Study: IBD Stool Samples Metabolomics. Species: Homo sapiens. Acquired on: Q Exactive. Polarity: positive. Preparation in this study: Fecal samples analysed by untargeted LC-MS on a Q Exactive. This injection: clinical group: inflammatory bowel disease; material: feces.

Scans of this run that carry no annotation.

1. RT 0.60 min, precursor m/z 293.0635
moz: [293.0631, 278.3217, 274.1454, 247.1080, 222.1128, 165.0544, 157.1014, 136.0762, 129.1024, 122.1118, 108.8884, 84.0810, 81.0338, 74.0969, 70.0653, 62.9852, 58.0657, 53.9170]
intensity: [100, 5, 6, 5, 5, 6, 6, 9, 6, 5, 5, 6, 16, 5, 5, 4, 8, 4]

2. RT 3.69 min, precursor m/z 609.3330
moz: [317.1510, 304.1741, 303.1706, 287.1402, 182.0820, 181.1056, 180.1022, 164.0707, 138.0920, 124.0761]
intensity: [4, 7, 32, 2, 4, 9, 100, 4, 2, 11]

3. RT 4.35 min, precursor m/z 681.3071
moz: [378.1302, 377.1280, 305.1862, 181.1056, 180.1022, 126.0915]
intensity: [2, 12, 3, 11, 100, 2]

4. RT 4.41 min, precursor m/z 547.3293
moz: [305.1862, 257.1649, 256.1530, 255.1491, 181.1057, 180.1022, 134.0968, 132.0812, 91.8886]
intensity: [4, 4, 3, 21, 9, 100, 13, 2, 3]

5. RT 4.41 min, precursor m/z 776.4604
moz: [485.2829, 484.2808, 360.2014, 359.1967, 305.1863, 303.1709, 299.1754, 181.1057, 180.1022, 126.0917]
intensity: [6, 24, 3, 24, 6, 5, 2, 8, 100, 4]

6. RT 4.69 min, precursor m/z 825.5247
moz: [776.3559, 775.5643, 730.1569, 694.0653, 692.3309, 670.9804, 593.0491, 559.4097, 436.2517, 435.2487, 413.2661, 315.7817, 292.1347, 164.0497, 115.9731, 108.1405, 99.0855, 92.1228, 91.8886, 79.0342]
intensity: [5, 6, 4, 5, 4, 4, 4, 4, 19, 100, 9, 4, 5, 4, 4, 4, 3, 4, 16, 4]

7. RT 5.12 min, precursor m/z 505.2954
moz: [505.2944, 444.4337, 297.9472, 184.9849, 166.1735, 150.8312, 132.1021, 91.8896, 81.0703, 57.9467]
intensity: [100, 7, 8, 6, 6, 7, 8, 15, 7, 5]

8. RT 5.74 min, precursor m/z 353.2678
moz: [353.2665, 336.2617, 335.2583, 318.2520, 317.2480, 290.2562, 289.2528, 209.1904, 177.1277, 165.1277, 163.1120, 161.1328, 147.1173, 135.1172, 123.1172, 121.1014, 119.0858, 109.1014, 109.0650, 107.0856, 105.0700, 99.0805, 95.0857, 83.0856, 81.0701, 71.0859, 69.0703, 67.0545]
intensity: [100, 15, 62, 10, 47, 5, 15, 10, 5, 35, 5, 7, 5, 6, 4, 5, 4, 8, 9, 6, 6, 15, 14, 6, 13, 16, 6, 5]

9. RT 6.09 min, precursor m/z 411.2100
moz: [371.1627, 345.2384, 344.2256, 343.2222, 343.2003, 90.9768, 86.0965, 80.9480]
intensity: [2, 11, 18, 100, 2, 3, 2, 3]

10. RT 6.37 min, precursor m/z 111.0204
moz: [107.0126, 106.0149, 98.0074, 97.0097, 96.0094, 89.0021, 88.0043, 87.0042, 77.9989, 70.0654, 69.0450, 58.0656]
intensity: [2, 6, 24, 63, 5, 43, 100, 50, 4, 6, 3, 4]

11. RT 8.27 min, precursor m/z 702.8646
moz: [694.9813, 547.5868, 523.7857, 499.2875, 430.9148, 362.9259, 300.1464, 294.9391, 275.8004, 273.8839, 237.9848, 227.9558, 226.9518, 214.2305, 158.9643, 131.1686, 116.8422, 105.8501, 91.8909, 91.8878, 90.9767, 78.9325]
intensity: [3, 3, 3, 3, 5, 12, 2, 4, 2, 3, 3, 5, 100, 3, 53, 2, 2, 2, 5, 6, 50, 2]
